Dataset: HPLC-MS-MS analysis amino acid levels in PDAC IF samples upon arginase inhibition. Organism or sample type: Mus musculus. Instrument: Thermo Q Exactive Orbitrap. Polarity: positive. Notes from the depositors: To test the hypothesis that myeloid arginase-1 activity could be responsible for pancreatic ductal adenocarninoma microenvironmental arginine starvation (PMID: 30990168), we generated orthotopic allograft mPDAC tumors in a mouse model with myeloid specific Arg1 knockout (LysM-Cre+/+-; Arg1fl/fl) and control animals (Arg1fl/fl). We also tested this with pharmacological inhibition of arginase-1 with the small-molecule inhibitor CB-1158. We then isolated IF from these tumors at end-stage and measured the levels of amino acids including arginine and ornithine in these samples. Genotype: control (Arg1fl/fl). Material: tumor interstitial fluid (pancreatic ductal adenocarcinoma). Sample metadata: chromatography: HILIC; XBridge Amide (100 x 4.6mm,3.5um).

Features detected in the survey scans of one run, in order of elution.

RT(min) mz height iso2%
8.66 96.0663 8.8e4 -
8.68 308.0900 5.6e5 -
8.68 84.0441 5.2e5 -
8.68 132.0238 2.8e5 -
8.68 144.1018 2.3e5 -
8.68 356.0772 1.7e5 -
8.68 72.0552 1.7e5 -
8.68 124.0788 1.6e5 -
8.68 378.0684 1.6e5 -
8.68 217.1293 1.2e5 -
8.68 151.0964 9.4e4 -
8.68 218.0334 8.8e4 -
8.68 84.0807 8.6e4 -
8.70 326.1073 4.8e5 -
8.70 277.0827 2.7e5 -
8.70 262.1284 2.6e5 -
8.70 191.1024 1.8e5 -
8.70 223.9721 1.6e5 -
8.70 190.1435 1.3e5 -
8.70 205.1180 1.3e5 -
8.70 361.2091 1.2e5 -
8.70 132.0521 9.2e4 -
8.73 78.0671 6.7e5 -
8.73 64.5264 6.3e5 -
8.73 198.1234 6.1e5 -
8.73 124.0725 5.5e5 -
8.73 192.0240 2.8e5 -
8.73 284.1060 2.6e5 -
8.73 221.0182 2.0e5 -
8.73 408.6420 1.8e5 -
8.73 449.1259 1.8e5 -
8.73 121.0623 1.5e5 -
8.73 98.9830 1.5e5 -
8.73 71.0721 1.5e5 -
8.73 174.0626 1.3e5 -
8.73 153.0769 1.2e5 -
8.73 227.0334 1.2e5 -
8.73 465.0996 1.2e5 -
8.73 71.0711 8.7e4 -
8.73 64.7772 7.4e4 -
8.75 131.0339 3.0e5 -
8.75 89.0547 2.4e5 -
8.75 195.1225 1.2e5 -
8.75 262.2008 1.1e5 -
8.75 114.0548 7.2e4 -
8.75 203.1833 5.7e4 -
8.78 184.0731 7.5e5 -
8.78 124.9990 7.0e5 -
8.78 258.1591 5.0e5 -
8.78 194.0487 2.0e5 -
8.78 470.2247 2.0e5 -
8.78 403.1944 2.0e5 -
8.78 299.0666 1.7e5 -
8.78 103.0581 1.5e5 -
8.78 217.1543 1.3e5 -
8.78 199.1802 1.1e5 -
8.80 90.0913 6.3e5 -
8.80 375.1632 4.3e5 -
8.80 147.0687 3.9e5 -
8.80 261.1170 3.8e5 -
8.80 207.9981 3.7e5 -
8.80 194.1175 3.7e5 -
8.80 362.0830 3.6e5 -
8.80 130.0437 3.2e5 -
8.80 189.1231 3.1e5 -
8.80 173.0919 2.3e5 -
8.80 98.9833 1.9e5 -
8.80 252.1437 1.8e5 -
8.80 427.1446 1.5e5 -
8.80 219.0973 1.3e5 -
8.80 167.0892 1.2e5 -
8.80 163.1327 9.9e4 -
8.80 386.1674 9.4e4 -
8.80 135.0601 9.2e4 -
8.80 346.3309 8.3e4 -
8.83 101.0708 7.1e5 -
8.83 336.0870 5.8e5 -
8.83 117.0657 2.6e5 -
8.83 495.1474 2.1e5 -
8.83 357.2125 1.8e5 -
8.83 190.1183 1.5e5 -
8.83 101.0344 1.4e5 -
8.83 147.9991 1.3e5 -
8.83 332.0748 1.2e5 -
8.83 130.1590 7.4e4 -
8.83 225.1888 5.2e4 -
8.85 473.1648 4.3e5 -
8.85 261.1444 3.6e5 -
8.85 176.1278 2.6e5 -
8.85 486.2198 2.0e5 -
8.85 131.0469 1.7e5 -
8.85 115.0695 1.6e5 -
8.85 369.2119 1.1e5 -
8.85 175.0710 1.0e5 -
8.85 80.0494 1.0e5 -
8.85 96.0442 8.5e4 -
8.85 140.1078 6.7e4 -
8.87 144.0655 5.4e5 -
8.87 213.1230 5.0e5 -
8.87 207.0139 3.7e5 -
